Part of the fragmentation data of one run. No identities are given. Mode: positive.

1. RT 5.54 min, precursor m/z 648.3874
#Peak m/z, RelativeIntensity
87.0436, 930
89.0624, 1525
191.1081, 1033
215.1325, 1628
218.1095, 1033
263.1794, 1241
293.2007, 1033
303.1496, 956
325.1577, 982
331.1848, 2300
339.1932, 1059
341.1821, 1447
344.6899, 1137
363.1525, 1421
363.2184, 1033
398.9715, 1111
423.2437, 1137
489.2676, 1317
523.2240, 1085
611.3622, 956
629.3840, 2145
645.2955, 1059
645.4106, 8063
646.3433, 1550
646.4322, 3489
646.7574, 956
646.8517, 1343
648.3878, 9999

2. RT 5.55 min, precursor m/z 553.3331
#Peak m/z, RelativeIntensity
87.0460, 926
111.1152, 559
123.1176, 612
131.0853, 1031
149.1288, 682
167.8035, 577
177.1122, 752
194.1236, 612
199.1679, 594
221.1516, 699
227.1237, 647
241.1369, 594
245.1365, 752
265.2095, 612
276.1714, 577
291.1969, 1311
371.1174, 857
437.1963, 577
448.2709, 577
497.3216, 647
533.2698, 647
535.3268, 1783
539.3376, 647
541.8486, 559
550.3699, 629
551.3130, 2656
551.3686, 2447
553.3351, 9999

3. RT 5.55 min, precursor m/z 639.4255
#Peak m/z, RelativeIntensity
89.0570, 4460
101.0567, 5971
117.0574, 2734
133.0816, 5107
139.0890, 3022
177.1166, 4389
187.1422, 2878
201.1116, 3596
215.1258, 3237
221.1140, 3452
224.1296, 2517
253.1478, 3957
304.1614, 2878
307.2718, 3093
316.2196, 3022
331.1907, 3525
405.2223, 2661
417.2259, 3525
437.1687, 2661
449.2911, 2878
451.2295, 4172
481.2400, 3596
605.3856, 3022
621.3752, 3166
625.4344, 2805
635.8914, 2805
636.3721, 9999
637.3610, 8056

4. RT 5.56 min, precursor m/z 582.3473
#Peak m/z, RelativeIntensity
79.0552, 1485
119.0863, 1749
124.0796, 1221
125.0921, 1650
133.0829, 1749
163.0290, 1386
177.1082, 2045
213.1436, 1320
245.1865, 1254
251.1294, 1353
267.1654, 1650
268.1608, 1815
277.1025, 1551
322.2540, 1155
325.1163, 1419
325.2716, 1551
326.2890, 1485
421.2170, 1221
421.7266, 1320
427.2640, 2014
509.2266, 1353
562.8543, 1221
564.8573, 1617
566.3574, 1320
579.3491, 9999
580.0081, 1188
580.3276, 3795
580.8293, 1947

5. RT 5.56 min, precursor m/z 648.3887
#Peak m/z, RelativeIntensity
133.0825, 1823
171.0585, 1555
187.1561, 1644
201.1121, 1688
215.1254, 4044
220.1569, 1555
242.1219, 1555
243.2078, 2089
251.1627, 1688
268.1452, 1688
293.2192, 1555
304.2454, 1777
305.2502, 1823
325.2838, 2044
331.1836, 2667
333.2039, 3066
437.2266, 1911
449.2720, 1823
479.2616, 1600
481.2906, 2310
609.3884, 1688
629.4011, 2310
639.8715, 1555
645.3827, 9999
645.4169, 8664
646.3486, 4709
646.4141, 6444
646.8771, 2890

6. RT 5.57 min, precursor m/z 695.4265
#Peak m/z, RelativeIntensity
89.0600, 2671
91.0530, 1305
167.1053, 1583
177.1161, 1211
184.0804, 2204
185.1127, 1273
187.0985, 1305
199.1291, 3261
215.1263, 3322
227.2017, 1305
229.1571, 1583
323.2527, 1149
385.1656, 1460
453.2540, 1708
622.0448, 1335
628.4101, 1242
636.3809, 1305
678.4026, 1490
683.9016, 1273
691.8721, 1615
692.1154, 1180
692.4086, 9999
692.9039, 3974
693.3296, 1645
693.4048, 8075
693.4664, 2763
693.8827, 1802
693.9252, 1490

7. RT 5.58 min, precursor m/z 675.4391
#Peak m/z, RelativeIntensity
95.0854, 3789
145.1021, 5000
153.1336, 3144
177.1075, 7176
178.1106, 3951
189.1658, 3628
197.1315, 3548
226.1548, 4273
243.2123, 3708
265.1469, 3548
274.1899, 4273
295.2315, 3548
335.1249, 3468
359.2114, 3468
469.3376, 4759
478.3114, 3305
485.2900, 3468
487.3038, 3468
586.8428, 4353
620.3497, 3548
639.4073, 3225
658.4384, 3871
672.3472, 3548
672.4252, 9678
673.3533, 6449
673.3982, 9597
673.4474, 9999
673.8948, 6855

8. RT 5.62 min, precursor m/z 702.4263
#Peak m/z, RelativeIntensity
89.0586, 3978
107.0841, 2784
133.0856, 4830
141.0896, 2159
177.1220, 3069
189.0886, 2784
199.1331, 4772
203.1105, 2672
227.1282, 4830
227.2020, 5344
243.1556, 2557
251.0834, 2842
277.0981, 3524
277.2206, 2500
287.1758, 2159
295.2194, 2103
314.1918, 2500
335.2239, 2615
349.1818, 2386
375.2414, 2386
692.4108, 2842
698.9134, 4945
699.4229, 9719
699.4797, 3239
699.9122, 2159
700.4149, 9999
700.4759, 2727
700.9182, 5739

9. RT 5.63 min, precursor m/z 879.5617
#Peak m/z, RelativeIntensity
189.1119, 790
193.1209, 721
199.1352, 670
215.1337, 928
227.1965, 1529
228.2037, 911
245.1368, 825
261.2156, 653
307.2671, 825
329.1898, 756
409.7192, 704
453.2657, 739
681.4490, 704
724.7313, 773
767.4387, 704
845.9943, 670
860.4963, 704
864.4778, 704
875.4572, 704
875.5276, 2423
876.1985, 790
876.5146, 1220
877.4169, 842
877.4982, 1770
877.5507, 4004
877.9254, 704
878.0007, 928
879.5692, 9999

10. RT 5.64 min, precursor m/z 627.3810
#Peak m/z, RelativeIntensity
89.0609, 820
107.0863, 916
133.0878, 1622
135.1165, 992
227.1317, 1164
227.1987, 1030
263.0814, 1240
277.2107, 840
281.2451, 878
305.2508, 954
307.2638, 2976
321.2392, 1050
324.2629, 820
331.1909, 1126
437.2333, 897
457.9952, 1164
542.0040, 954
593.3697, 897
607.8868, 1030
624.0305, 7118
624.3663, 2556
624.4277, 1050
624.8748, 1640
625.0302, 1813
625.3270, 2118
625.3848, 2785
625.8775, 1965
627.3823, 9999

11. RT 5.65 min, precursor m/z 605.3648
#Peak m/z, RelativeIntensity
89.0595, 1262
95.0867, 879
101.0644, 726
133.0825, 1224
147.1150, 822
171.1183, 746
177.1175, 1300
189.0489, 822
191.1060, 803
241.1557, 898
277.1002, 822
307.2621, 2810
333.1526, 726
371.1897, 726
375.2199, 841
393.2347, 822
462.2863, 822
507.2961, 937
525.2878, 746
562.0825, 879
585.3839, 746
589.3676, 803
597.3469, 1013
602.3596, 3957
602.8655, 1070
603.3539, 3672
603.4033, 5639
605.3713, 9999

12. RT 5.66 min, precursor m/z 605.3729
#Peak m/z, RelativeIntensity
89.0585, 729
107.0861, 633
131.0892, 539
133.0885, 1351
179.1120, 560
187.1379, 655
211.2001, 549
221.1420, 771
227.2047, 623
259.1476, 623
267.1660, 623
277.2169, 834
307.2608, 2312
321.2402, 623
397.2245, 602
399.2444, 866
425.3405, 549
528.8103, 560
566.3133, 560
585.3877, 781
586.3687, 1034
601.3467, 855
602.3651, 2619
602.8907, 749
603.3532, 2407
603.4018, 2788
603.8589, 1467
605.3677, 9999
